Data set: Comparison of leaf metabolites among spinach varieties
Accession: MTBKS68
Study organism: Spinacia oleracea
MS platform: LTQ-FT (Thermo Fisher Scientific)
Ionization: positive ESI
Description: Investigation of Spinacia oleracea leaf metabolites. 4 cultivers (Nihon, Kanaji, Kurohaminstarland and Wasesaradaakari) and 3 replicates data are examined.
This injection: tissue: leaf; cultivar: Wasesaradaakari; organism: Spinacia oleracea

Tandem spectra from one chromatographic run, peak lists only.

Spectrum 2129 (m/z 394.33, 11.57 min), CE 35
strong, > 40 %:
274.99 / 276.00
weak, ≤ 10 %:
311.89 / 376.15 / 385.73

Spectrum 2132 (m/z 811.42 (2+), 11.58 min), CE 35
strong, > 40 %:
680.24 / 736.89
medium, 10–40 %:
666.40 / 680.96 / 722.82 / 788.46 / 1165.52
weak, ≤ 10 %:
723.44 / 737.84 / 793.68 / 1066.53 / 1164.56 / 1166.61 / 1222.46

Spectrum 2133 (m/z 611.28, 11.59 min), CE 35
strong, > 40 %:
398.25 / 399.24 / 449.20 / 450.26
medium, 10–40 %:
195.13 / 366.25 / 367.34 / 397.24 / 448.24 / 579.25
weak, ≤ 10 %:
236.16 / 365.24 / 369.21 / 437.16

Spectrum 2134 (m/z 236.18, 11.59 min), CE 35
strong, > 40 %:
86.26
medium, 10–40 %:
87.25

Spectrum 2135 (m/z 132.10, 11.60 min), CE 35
strong, > 40 %:
86.27

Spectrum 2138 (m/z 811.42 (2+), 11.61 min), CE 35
strong, > 40 %:
680.15 / 736.71
medium, 10–40 %:
666.23 / 680.90 / 723.01 / 737.46 / 788.48 / 1164.59 / 1165.57
weak, ≤ 10 %:
793.29 / 794.04 / 1065.54 / 1066.46 / 1222.47

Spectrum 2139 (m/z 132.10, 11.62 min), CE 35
strong, > 40 %:
86.24

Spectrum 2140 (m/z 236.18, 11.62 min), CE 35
strong, > 40 %:
86.27
medium, 10–40 %:
87.36

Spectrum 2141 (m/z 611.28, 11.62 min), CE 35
strong, > 40 %:
398.22 / 399.24 / 449.20 / 450.16 / 579.41
medium, 10–40 %:
195.23 / 196.15 / 397.21 / 437.25 / 438.20 / 448.29 / 578.70
weak, ≤ 10 %:
366.20 / 369.20

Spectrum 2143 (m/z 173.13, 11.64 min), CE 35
strong, > 40 %:
117.28 / 127.23 / 131.20 / 145.17 / 155.18 / 156.11
medium, 10–40 %:
59.46 / 113.13 / 114.48 / 130.20 / 132.22 / 152.76 / 158.46 / 164.78

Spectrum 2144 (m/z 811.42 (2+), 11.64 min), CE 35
strong, > 40 %:
680.47 / 737.12
medium, 10–40 %:
666.14 / 722.75 / 736.44 / 788.24 / 1165.52
weak, ≤ 10 %:
679.76 / 727.95 / 793.69 / 1066.46 / 1164.56 / 1166.56 / 1222.59

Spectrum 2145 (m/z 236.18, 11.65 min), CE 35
strong, > 40 %:
86.25
weak, ≤ 10 %:
87.28

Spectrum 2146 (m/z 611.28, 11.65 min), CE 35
strong, > 40 %:
398.24 / 399.18 / 449.24 / 450.20
medium, 10–40 %:
195.10 / 397.23 / 438.25 / 448.14 / 579.34
weak, ≤ 10 %:
196.25 / 366.19 / 367.24 / 437.19 / 578.60

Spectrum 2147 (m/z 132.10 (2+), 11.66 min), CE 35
strong, > 40 %:
86.27

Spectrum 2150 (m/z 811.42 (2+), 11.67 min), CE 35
strong, > 40 %:
680.46 / 736.77
medium, 10–40 %:
666.14 / 679.79 / 722.80 / 737.49 / 788.48 / 1165.52 / 1222.57
weak, ≤ 10 %:
666.89 / 793.55 / 1065.51 / 1066.49 / 1166.56

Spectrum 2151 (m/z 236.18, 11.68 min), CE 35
strong, > 40 %:
86.29
medium, 10–40 %:
87.30

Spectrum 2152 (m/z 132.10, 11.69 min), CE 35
strong, > 40 %:
86.24

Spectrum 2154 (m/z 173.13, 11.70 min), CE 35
strong, > 40 %:
131.38 / 132.21 / 145.18 / 155.17 / 156.24 / 163.89
medium, 10–40 %:
59.33 / 114.43 / 117.29 / 127.11 / 128.21 / 130.42 / 150.28 / 164.73

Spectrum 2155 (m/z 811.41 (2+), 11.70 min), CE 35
strong, > 40 %:
680.26 / 736.89
medium, 10–40 %:
666.19 / 788.49 / 1165.51
weak, ≤ 10 %:
681.03 / 722.71 / 728.04 / 737.95 / 793.55 / 1066.40 / 1164.59 / 1166.60 / 1222.58

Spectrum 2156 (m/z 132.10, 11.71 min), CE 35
strong, > 40 %:
86.27

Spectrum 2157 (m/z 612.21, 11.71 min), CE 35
strong, > 40 %:
398.22 / 399.23 / 449.27 / 450.18 / 451.24
medium, 10–40 %:
195.26 / 237.35 / 367.20 / 397.24 / 400.24 / 438.22 / 439.25 / 579.27 / 580.39

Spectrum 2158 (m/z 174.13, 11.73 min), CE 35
strong, > 40 %:
114.26 / 153.16 / 156.07 / 164.74
medium, 10–40 %:
118.13 / 128.15 / 132.24 / 143.86 / 145.09 / 146.18 / 150.95 / 151.73 / 157.19 / 158.80

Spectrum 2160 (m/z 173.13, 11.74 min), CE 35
strong, > 40 %:
127.18 / 131.41 / 132.26 / 145.31 / 155.10 / 156.22 / 163.94
medium, 10–40 %:
59.43 / 115.33 / 117.18 / 128.31 / 130.28 / 152.63 / 164.66

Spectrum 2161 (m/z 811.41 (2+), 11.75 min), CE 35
strong, > 40 %:
680.24 / 736.90
medium, 10–40 %:
788.47 / 1165.54
weak, ≤ 10 %:
666.20 / 666.97 / 680.94 / 722.72 / 728.08 / 737.90 / 793.68 / 1066.45 / 1164.59 / 1222.48

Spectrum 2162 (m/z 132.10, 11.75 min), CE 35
strong, > 40 %:
86.26

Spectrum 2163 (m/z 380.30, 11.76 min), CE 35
strong, > 40 %:
311.93
weak, ≤ 10 %:
249.12

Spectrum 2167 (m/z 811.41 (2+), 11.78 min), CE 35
strong, > 40 %:
680.24 / 736.79 / 737.52
medium, 10–40 %:
666.34 / 680.97 / 722.79 / 788.54 / 1165.53
weak, ≤ 10 %:
666.95 / 728.05 / 793.76 / 1066.51 / 1164.53 / 1222.57

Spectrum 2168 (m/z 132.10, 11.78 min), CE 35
strong, > 40 %:
86.28

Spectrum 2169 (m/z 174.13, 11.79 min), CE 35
strong, > 40 %:
153.24 / 164.66
medium, 10–40 %:
114.17 / 128.20 / 151.66 / 155.99 / 161.92
weak, ≤ 10 %:
132.27 / 143.78 / 146.07 / 152.60

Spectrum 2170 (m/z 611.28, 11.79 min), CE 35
strong, > 40 %:
398.31 / 399.37 / 449.20 / 450.15 / 579.28
medium, 10–40 %:
195.20 / 367.17 / 369.19 / 397.24 / 438.15 / 448.11
weak, ≤ 10 %:
366.17 / 370.33 / 437.17

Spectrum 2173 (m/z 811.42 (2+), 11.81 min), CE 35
strong, > 40 %:
680.21 / 736.72 / 737.48
medium, 10–40 %:
666.47 / 680.93 / 722.89 / 788.51 / 793.65 / 1164.67 / 1165.54 / 1222.50
weak, ≤ 10 %:
665.84 / 1066.45 / 1166.56

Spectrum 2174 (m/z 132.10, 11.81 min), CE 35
strong, > 40 %:
86.27

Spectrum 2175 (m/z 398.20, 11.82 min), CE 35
strong, > 40 %:
132.25
weak, ≤ 10 %:
380.12

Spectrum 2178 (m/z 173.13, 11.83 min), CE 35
strong, > 40 %:
131.26 / 132.16 / 145.13 / 155.09 / 156.24 / 164.44
medium, 10–40 %:
57.51 / 59.39 / 115.16 / 117.17 / 127.08 / 128.19 / 130.35 / 151.88

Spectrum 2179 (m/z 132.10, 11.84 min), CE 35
strong, > 40 %:
86.27

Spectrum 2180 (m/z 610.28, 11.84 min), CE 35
strong, > 40 %:
397.19 / 398.20 / 448.21 / 449.26
medium, 10–40 %:
195.14 / 365.22 / 366.21 / 436.14 / 437.25 / 577.42 / 578.37
weak, ≤ 10 %:
236.15 / 368.18 / 369.13

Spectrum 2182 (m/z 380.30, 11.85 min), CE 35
strong, > 40 %:
312.02
medium, 10–40 %:
249.11

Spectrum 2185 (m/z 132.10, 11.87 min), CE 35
strong, > 40 %:
86.26

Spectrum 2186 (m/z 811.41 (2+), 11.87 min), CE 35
strong, > 40 %:
680.38 / 736.91
medium, 10–40 %:
666.55 / 722.95 / 788.40 / 1165.48
weak, ≤ 10 %:
793.48 / 794.11 / 1066.41 / 1164.47 / 1166.45 / 1221.90 / 1222.58

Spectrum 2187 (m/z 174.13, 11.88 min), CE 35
strong, > 40 %:
114.25 / 128.31 / 132.11 / 143.67 / 153.32 / 155.68 / 156.34 / 164.93
medium, 10–40 %:
115.18 / 144.38 / 145.29 / 146.27 / 157.26 / 165.88

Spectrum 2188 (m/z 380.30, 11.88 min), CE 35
strong, > 40 %:
311.90
medium, 10–40 %:
249.02

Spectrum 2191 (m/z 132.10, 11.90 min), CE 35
strong, > 40 %:
86.28

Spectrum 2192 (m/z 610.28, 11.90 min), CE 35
strong, > 40 %:
397.19 / 398.28 / 448.18 / 449.16
medium, 10–40 %:
195.12 / 366.20 / 437.27 / 578.24
weak, ≤ 10 %:
236.31 / 365.15 / 368.15 / 369.24 / 436.25 / 593.23

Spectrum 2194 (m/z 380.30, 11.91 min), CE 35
strong, > 40 %:
311.89
medium, 10–40 %:
249.10

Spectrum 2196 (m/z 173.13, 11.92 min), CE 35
strong, > 40 %:
117.27 / 132.24 / 145.16 / 155.24 / 156.20 / 163.81
medium, 10–40 %:
59.35 / 86.16 / 115.18 / 127.26 / 130.31 / 131.27 / 150.60 / 152.28

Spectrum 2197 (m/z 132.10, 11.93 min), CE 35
strong, > 40 %:
86.27

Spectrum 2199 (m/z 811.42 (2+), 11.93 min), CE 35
strong, > 40 %:
680.48 / 736.92
medium, 10–40 %:
788.59 / 1165.45
weak, ≤ 10 %:
666.17 / 679.73 / 722.72 / 728.01 / 793.94 / 994.44 / 1164.40 / 1166.39 / 1221.57 / 1222.60

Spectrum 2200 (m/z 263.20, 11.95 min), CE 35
strong, > 40 %:
245.07
medium, 10–40 %:
132.33 / 204.22 / 217.14 / 221.98
weak, ≤ 10 %:
86.39 / 129.41 / 203.61 / 227.10 / 232.84 / 234.73 / 249.18 / 253.95 / 263.06

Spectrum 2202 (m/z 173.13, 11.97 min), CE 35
strong, > 40 %:
117.33 / 127.23 / 131.15 / 132.22 / 145.31 / 155.20 / 156.13 / 164.13
medium, 10–40 %:
59.29 / 113.12 / 114.96 / 130.21 / 141.27 / 150.23

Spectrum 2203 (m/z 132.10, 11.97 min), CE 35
strong, > 40 %:
86.28

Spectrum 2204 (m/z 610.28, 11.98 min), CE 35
strong, > 40 %:
397.15 / 398.21 / 448.20 / 449.16
medium, 10–40 %:
195.14 / 366.13 / 369.22 / 437.20 / 578.18
weak, ≤ 10 %:
196.14 / 236.14 / 365.16 / 368.20 / 436.17

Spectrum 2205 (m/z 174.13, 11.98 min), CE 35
strong, > 40 %:
115.30 / 157.26
medium, 10–40 %:
114.21 / 132.31 / 156.10
weak, ≤ 10 %:
72.33 / 73.31 / 97.31 / 128.29 / 153.18 / 165.27

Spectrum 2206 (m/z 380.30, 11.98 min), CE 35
strong, > 40 %:
311.97
medium, 10–40 %:
249.05

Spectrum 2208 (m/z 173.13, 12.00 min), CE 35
strong, > 40 %:
117.17 / 145.20 / 155.11
medium, 10–40 %:
57.57 / 114.87 / 127.15 / 129.41 / 130.39 / 131.95 / 156.24
weak, ≤ 10 %:
79.56 / 85.38 / 90.31 / 99.42

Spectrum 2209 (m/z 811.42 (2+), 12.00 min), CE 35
strong, > 40 %:
680.36 / 736.57 / 737.17
medium, 10–40 %:
666.42 / 722.85 / 788.29 / 793.58 / 1165.51 / 1222.53
weak, ≤ 10 %:
727.99 / 789.12 / 1066.42 / 1164.51 / 1166.48

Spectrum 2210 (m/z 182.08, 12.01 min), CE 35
strong, > 40 %:
165.11
medium, 10–40 %:
136.29

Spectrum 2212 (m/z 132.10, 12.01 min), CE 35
strong, > 40 %:
86.24

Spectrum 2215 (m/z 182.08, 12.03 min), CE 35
strong, > 40 %:
165.15
medium, 10–40 %:
136.19

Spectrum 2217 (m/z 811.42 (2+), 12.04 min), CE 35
strong, > 40 %:
680.26 / 736.74
medium, 10–40 %:
666.21 / 681.03 / 722.74 / 737.57 / 788.50 / 1164.60 / 1165.55 / 1222.56
weak, ≤ 10 %:
728.34 / 793.96 / 1066.45 / 1166.50

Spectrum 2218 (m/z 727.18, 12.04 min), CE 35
strong, > 40 %:
389.11
medium, 10–40 %:
551.07

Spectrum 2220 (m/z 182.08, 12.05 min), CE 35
strong, > 40 %:
165.15
medium, 10–40 %:
136.20

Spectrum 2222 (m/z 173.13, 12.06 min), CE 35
strong, > 40 %:
59.37 / 117.25 / 127.14 / 145.17 / 155.11 / 164.15
medium, 10–40 %:
57.02 / 97.23 / 129.20 / 130.32 / 131.22 / 150.23 / 159.22
weak, ≤ 10 %:
143.16

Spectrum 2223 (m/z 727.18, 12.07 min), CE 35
strong, > 40 %:
389.10
medium, 10–40 %:
551.18

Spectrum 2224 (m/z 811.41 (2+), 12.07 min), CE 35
strong, > 40 %:
680.25 / 736.77
medium, 10–40 %:
666.40 / 681.00 / 722.80 / 737.46 / 788.36 / 793.48 / 1165.48 / 1222.52
weak, ≤ 10 %:
728.09 / 1066.38 / 1164.48 / 1166.62

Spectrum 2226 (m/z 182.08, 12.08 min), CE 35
strong, > 40 %:
165.11
medium, 10–40 %:
136.20

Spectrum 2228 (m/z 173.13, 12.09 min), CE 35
strong, > 40 %:
59.45 / 117.25
medium, 10–40 %:
127.30 / 131.15 / 144.95 / 155.11 / 161.41
weak, ≤ 10 %:
110.99 / 114.74 / 115.44 / 119.81 / 129.07 / 156.31 / 163.83

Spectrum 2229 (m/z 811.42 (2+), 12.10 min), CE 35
strong, > 40 %:
680.22 / 736.72
medium, 10–40 %:
666.15 / 680.95 / 722.72 / 737.42 / 788.56 / 1165.53
weak, ≤ 10 %:
723.48 / 728.00 / 793.57 / 1066.52 / 1164.65 / 1222.54

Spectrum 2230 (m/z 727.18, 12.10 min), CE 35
strong, > 40 %:
389.16
medium, 10–40 %:
551.05

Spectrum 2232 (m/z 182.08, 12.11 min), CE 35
strong, > 40 %:
165.15
medium, 10–40 %:
136.20

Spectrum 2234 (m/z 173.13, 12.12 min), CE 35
strong, > 40 %:
59.40 / 144.63 / 145.25 / 155.15
medium, 10–40 %:
99.45 / 101.42 / 117.26 / 127.13 / 129.22 / 161.10 / 164.25
weak, ≤ 10 %:
126.43 / 131.51 / 137.21

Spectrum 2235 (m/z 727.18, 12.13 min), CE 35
strong, > 40 %:
389.09
medium, 10–40 %:
551.08

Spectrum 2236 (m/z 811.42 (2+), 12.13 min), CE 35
strong, > 40 %:
680.17 / 736.70
medium, 10–40 %:
666.19 / 680.90 / 722.79 / 723.45 / 737.37 / 788.44 / 1165.52
weak, ≤ 10 %:
793.95 / 1065.78 / 1164.52 / 1166.56 / 1222.53

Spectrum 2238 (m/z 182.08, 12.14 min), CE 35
strong, > 40 %:
165.12
medium, 10–40 %:
136.20

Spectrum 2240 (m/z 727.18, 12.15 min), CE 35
strong, > 40 %:
389.10
medium, 10–40 %:
551.07

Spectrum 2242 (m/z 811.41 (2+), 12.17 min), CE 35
strong, > 40 %:
680.47 / 736.84
medium, 10–40 %:
666.22 / 679.80 / 788.47 / 793.51 / 1165.52
weak, ≤ 10 %:
722.73 / 727.97 / 1065.41 / 1066.43 / 1164.55 / 1222.52

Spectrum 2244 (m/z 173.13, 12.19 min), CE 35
strong, > 40 %:
126.91 / 131.40 / 132.24 / 145.15 / 155.14 / 156.09 / 164.08
medium, 10–40 %:
113.23 / 117.36 / 128.30 / 143.44 / 150.17 / 151.98 / 158.36

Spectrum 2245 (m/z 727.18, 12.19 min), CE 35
strong, > 40 %:
389.13
medium, 10–40 %:
551.12

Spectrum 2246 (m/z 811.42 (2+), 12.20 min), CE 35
strong, > 40 %:
736.95
medium, 10–40 %:
666.17 / 679.88 / 680.50 / 722.79 / 788.32 / 1165.59
weak, ≤ 10 %:
666.94 / 789.13 / 793.77 / 1066.46 / 1164.62 / 1166.58 / 1222.57

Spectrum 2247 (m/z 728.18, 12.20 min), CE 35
strong, > 40 %:
389.11 / 390.09
medium, 10–40 %:
551.04 / 552.15

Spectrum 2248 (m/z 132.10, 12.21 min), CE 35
strong, > 40 %:
86.25

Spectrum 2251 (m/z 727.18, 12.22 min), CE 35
strong, > 40 %:
389.10
medium, 10–40 %:
551.19

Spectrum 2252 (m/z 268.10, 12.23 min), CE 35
strong, > 40 %:
136.18

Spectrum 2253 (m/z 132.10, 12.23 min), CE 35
strong, > 40 %:
86.29

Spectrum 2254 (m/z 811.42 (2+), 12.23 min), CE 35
strong, > 40 %:
680.20 / 736.75
medium, 10–40 %:
666.36 / 680.88 / 722.98 / 737.46 / 788.30 / 1165.55
weak, ≤ 10 %:
727.78 / 788.93 / 793.83 / 1066.55 / 1164.52 / 1222.53

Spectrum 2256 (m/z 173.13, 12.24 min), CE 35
strong, > 40 %:
113.25 / 132.22 / 145.20 / 155.08 / 156.16
medium, 10–40 %:
59.30 / 117.23 / 127.24 / 130.33 / 131.37 / 143.37 / 150.27 / 152.80 / 164.12

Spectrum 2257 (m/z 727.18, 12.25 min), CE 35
strong, > 40 %:
389.06
medium, 10–40 %:
551.19

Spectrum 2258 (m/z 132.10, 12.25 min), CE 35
strong, > 40 %:
86.27

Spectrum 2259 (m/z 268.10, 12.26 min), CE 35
strong, > 40 %:
136.17

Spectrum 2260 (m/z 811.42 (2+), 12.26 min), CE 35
strong, > 40 %:
680.52 / 736.75
medium, 10–40 %:
666.44 / 722.74 / 737.50 / 788.49 / 793.71 / 1165.54
weak, ≤ 10 %:
679.82 / 727.63 / 1065.51 / 1066.52 / 1164.37 / 1222.52

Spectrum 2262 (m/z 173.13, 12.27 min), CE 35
strong, > 40 %:
132.09 / 145.23 / 155.20 / 156.24
medium, 10–40 %:
59.37 / 113.23 / 116.97 / 127.25 / 131.26 / 143.57 / 152.02 / 152.74 / 160.98 / 163.99

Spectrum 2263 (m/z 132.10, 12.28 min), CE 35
strong, > 40 %:
86.25
